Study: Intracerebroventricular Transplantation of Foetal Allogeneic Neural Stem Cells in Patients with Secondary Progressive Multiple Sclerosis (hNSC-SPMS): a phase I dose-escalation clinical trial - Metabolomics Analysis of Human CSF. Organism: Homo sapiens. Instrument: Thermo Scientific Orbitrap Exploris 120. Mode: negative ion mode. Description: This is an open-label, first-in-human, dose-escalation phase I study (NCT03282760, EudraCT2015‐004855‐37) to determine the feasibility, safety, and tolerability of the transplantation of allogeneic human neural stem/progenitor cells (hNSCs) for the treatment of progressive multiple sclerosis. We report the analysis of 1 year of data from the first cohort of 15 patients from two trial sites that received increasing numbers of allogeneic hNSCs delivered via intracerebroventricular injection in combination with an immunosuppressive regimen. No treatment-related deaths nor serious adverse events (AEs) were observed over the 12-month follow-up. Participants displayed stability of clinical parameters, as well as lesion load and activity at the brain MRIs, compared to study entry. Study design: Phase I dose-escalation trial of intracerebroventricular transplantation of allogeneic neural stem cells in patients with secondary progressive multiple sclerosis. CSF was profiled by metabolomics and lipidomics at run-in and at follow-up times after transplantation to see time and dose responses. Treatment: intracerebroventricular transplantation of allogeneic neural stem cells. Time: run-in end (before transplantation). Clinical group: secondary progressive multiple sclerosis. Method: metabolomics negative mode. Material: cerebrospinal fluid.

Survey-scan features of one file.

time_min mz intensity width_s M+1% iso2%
3.16 311.2956 3.2e5 3 25 -
3.16 582.1410 2.1e5 3 - -
3.16 881.0830 1.8e5 1 82 59
3.16 583.1370 1.3e5 5 57 -
3.16 118.0159 1.0e5 14 - -
3.16 731.1209 1.1e6 2 61 47
3.16 783.0741 8.4e4 2 - -
3.16 306.2010 7.2e4 9 - -
3.17 136.8632 3.1e5 9 - -
3.17 157.1234 1.5e5 2 - -
3.17 366.2685 7.3e5 10 - -
3.17 242.1761 4.8e5 1 8 -
3.17 368.2656 3.0e5 10 11 -
3.17 535.4130 8.3e4 7 - -
3.18 93.0206 1.1e5 1 - -
3.18 174.8871 6.8e4 7 - -
3.18 146.0346 6.8e4 6 - -
3.18 595.1561 1.2e6 3 40 23
3.18 445.0848 1.0e6 3 28 18
3.18 581.1404 4.5e5 5 - -
3.18 598.1306 3.2e5 4 51 31
3.18 956.1513 1.2e5 3 - -
3.18 127.8973 7.0e4 11 - -
3.19 893.1561 1.0e6 3 77 63
3.19 929.1326 7.8e5 3 81 109
3.19 595.1019 3.8e5 2 51 -
3.19 377.2365 1.6e5 2 - -
3.19 115.0401 7.6e4 11 - -
3.19 240.0809 7.6e4 2 - -
3.19 755.6407 7.0e4 1 - -
3.19 369.2586 7.0e4 7 - -
3.19 118.9695 6.8e4 10 - -
3.19 126.9050 6.7e5 25 - -
3.19 221.1215 6.0e5 11 14 -
3.19 745.1183 4.3e5 2 71 45
3.19 611.5439 3.5e5 2 44 -
3.19 781.0944 3.3e5 2 65 65
3.19 371.0658 3.2e5 4 20 19
3.19 655.0683 1.8e5 2 32 30
3.19 957.1520 1.4e5 3 92 38
3.19 581.0495 1.0e5 2 - -
3.19 363.2517 9.2e4 2 - -
3.19 808.1141 7.8e4 2 - -
3.21 844.6073 2.9e5 10 - -
3.21 374.0442 1.9e5 4 - -
3.21 635.0725 1.3e5 2 - -
3.21 658.0973 1.1e5 2 - -
3.21 806.1044 9.8e4 3 - -
3.21 339.3268 7.5e4 4 - -
3.21 631.0785 8.0e5 2 43 69
3.21 655.1230 4.2e5 2 47 30
3.21 136.8920 4.0e5 2 - -
3.21 535.4026 1.2e5 2 - -
3.21 641.1071 1.1e5 2 65 -
3.22 857.0930 3.9e5 1 82 92
3.22 871.1438 1.2e5 3 61 79
3.22 425.1854 1.1e5 5 - -
3.22 824.1141 8.2e4 1 - -
3.22 884.1118 7.0e4 1 - -
3.23 351.2028 1.6e5 9 - -
3.23 685.1155 2.8e5 2 56 -
3.23 137.8919 1.2e5 4 - -
3.23 300.0259 8.5e4 3 - -
3.23 821.5661 8.2e4 8 - -
3.23 136.8917 1.2e6 2 - -
3.23 511.3585 6.9e5 5 - -
3.23 510.3650 5.5e5 11 - -
3.23 135.8948 4.9e5 2 - -
3.23 132.9002 2.0e5 3 - -
3.23 533.3520 1.8e5 7 50 -
3.23 467.2867 1.5e5 3 - -
3.23 441.2629 1.1e5 5 - -
3.24 400.3069 6.3e5 2 26 -
3.24 613.5414 4.0e5 2 28 -
3.24 587.3394 3.5e5 2 42 63
3.24 639.5571 2.6e5 2 55 -
3.24 677.5492 2.0e5 3 63 -
3.24 701.1648 1.6e5 2 43 -
3.24 443.2420 1.4e5 2 - -
3.24 641.5728 1.1e5 1 - -
3.24 876.5052 1.1e5 2 - -
3.24 611.3835 1.0e5 6 - -
3.24 794.5473 1.0e5 5 48 -
3.24 128.0353 1.0e5 2 - -
3.24 653.4590 9.6e4 3 - -
3.24 617.4820 8.8e4 4 - -
3.24 657.1386 6.8e5 3 51 35
3.24 820.5630 1.5e5 5 - -
3.24 701.5940 9.5e4 7 - -
3.24 134.0472 8.6e4 2 - -
3.24 110.9758 7.2e4 11 - -
3.25 509.0645 4.3e5 2 32 -
3.25 567.0882 4.0e5 2 41 29
3.25 569.3285 1.1e5 2 - -
3.25 377.0038 6.7e5 2 24 -
3.25 669.1203 4.2e5 1 68 -
3.25 731.1206 3.5e5 2 34 42
3.25 539.0934 2.4e5 2 53 -
3.25 455.2319 1.4e5 1 - -
3.25 304.9643 1.3e5 2 - -
3.25 725.1254 1.2e5 2 - -
3.25 599.0600 1.1e5 2 - -
3.25 160.9433 1.0e5 4 - -
3.25 699.1492 1.0e5 2 - -
3.26 789.0354 1.1e6 2 61 40
3.26 717.1055 5.3e5 2 47 30
3.26 217.8539 2.0e5 25 - -
3.26 705.0971 1.3e5 2 - -
3.26 603.0861 1.1e5 2 - -
3.26 597.0810 9.5e4 2 - -
3.26 727.0741 9.1e4 1 - -
3.26 842.5915 7.4e4 8 - -
3.26 261.9846 9.5e4 5 - -
3.26 128.9330 8.2e4 3 - -
3.27 367.2618 8.2e5 2 - -
3.27 343.1710 1.1e5 2 - -
3.27 253.2174 7.9e4 1 - -
3.27 371.1204 6.9e4 1 - -
3.27 112.9881 1.9e5 20 - -
3.27 681.2209 1.0e5 1 - -
3.27 366.2499 7.3e4 1 - -
3.28 99.9257 3.5e5 19 - -
3.28 160.9115 7.5e4 2 - -
3.28 857.0931 8.5e5 1 57 75
3.28 821.1158 3.0e5 2 56 49
3.28 656.1417 1.5e5 2 - -
3.28 744.1945 1.2e5 2 - -
3.28 884.1120 1.1e5 1 57 -
3.28 214.8593 9.4e4 10 - -
3.28 133.9917 8.7e4 1 - -
3.29 803.1059 9.4e5 4 - -
3.29 898.1533 2.0e5 2 - -
3.29 641.1254 1.8e5 5 - -
3.29 226.0248 1.3e5 2 - -
3.30 92.0216 1.2e6 2 - -
3.30 225.0251 1.0e6 2 - -
3.30 725.1413 9.5e5 4 31 12
3.30 687.1673 7.5e5 5 - -
3.30 956.1512 6.3e5 3 76 57
3.30 801.1074 5.2e5 4 - -
3.30 805.1044 5.0e5 4 42 -
3.30 151.0064 3.1e5 3 - -
3.30 160.9375 2.7e5 3 - -
3.30 277.0513 2.3e5 3 - -
3.30 640.1287 2.2e5 4 - -
3.30 792.5313 1.2e5 2 - -
3.30 225.0620 1.3e6 2 - -
3.30 387.0973 1.1e6 2 - -
3.30 275.0544 5.7e5 2 - -
3.30 669.1749 5.2e5 2 60 -
3.30 78.9189 4.8e5 24 - -
3.30 641.1071 4.6e5 2 - -
3.30 659.1546 4.5e5 2 47 -
3.30 136.8632 4.1e5 5 - -
3.30 634.0758 3.5e5 4 - -
3.30 359.0839 2.3e5 2 - -
3.30 317.0548 1.7e5 2 - -
3.30 74.9901 1.4e5 2 - -
3.30 158.9118 1.3e5 2 - -
3.31 389.0942 2.3e5 2 - -
3.31 224.0279 1.5e6 2 - -
3.31 74.9908 7.9e5 2 - -
3.31 150.0091 4.7e5 2 - -
3.31 93.0013 4.3e5 2 - -
3.31 226.0616 2.4e5 2 - -
3.31 365.1640 2.1e5 2 - -
3.31 118.0159 1.1e5 2 - -
3.32 658.1566 1.3e6 2 - -
3.32 795.1471 9.5e5 2 52 68
3.32 669.1207 7.9e5 4 68 -
3.32 804.1062 6.5e5 3 - -
3.32 224.0316 6.4e5 2 - -
3.32 639.1279 4.3e5 4 - -
3.32 652.1594 3.1e5 2 - -
3.32 242.0561 2.7e5 3 - -
3.32 388.0967 2.4e5 2 - -
3.32 676.1438 2.2e5 2 - -
3.32 822.1665 2.1e5 2 - -
3.32 316.0573 2.1e5 3 - -
3.32 735.1440 1.8e5 3 - -
3.32 125.9001 1.8e5 4 - -
3.32 737.1418 1.6e5 1 - -
3.32 765.1759 1.3e5 2 - -
3.32 118.9328 7.4e5 11 - -
3.32 750.1640 4.7e5 5 37 -
3.32 685.1157 3.6e5 2 - -
3.32 579.0704 3.6e5 3 55 -
3.32 688.1681 3.2e5 3 - -
3.32 523.0620 2.6e5 2 - -
3.32 875.1426 1.7e5 2 - -
3.32 723.0903 1.4e5 1 - -
3.32 802.1082 3.4e5 4 - -
3.32 527.0879 2.2e5 1 - -
3.32 902.5209 1.6e5 2 - -
3.32 448.0641 1.5e5 3 - -
3.33 449.0774 9.7e5 2 24 -
3.33 301.0057 8.3e5 1 - -
3.33 491.0903 5.8e5 2 - -
3.33 519.1036 5.4e5 1 39 -
3.33 92.0217 3.7e5 1 - -
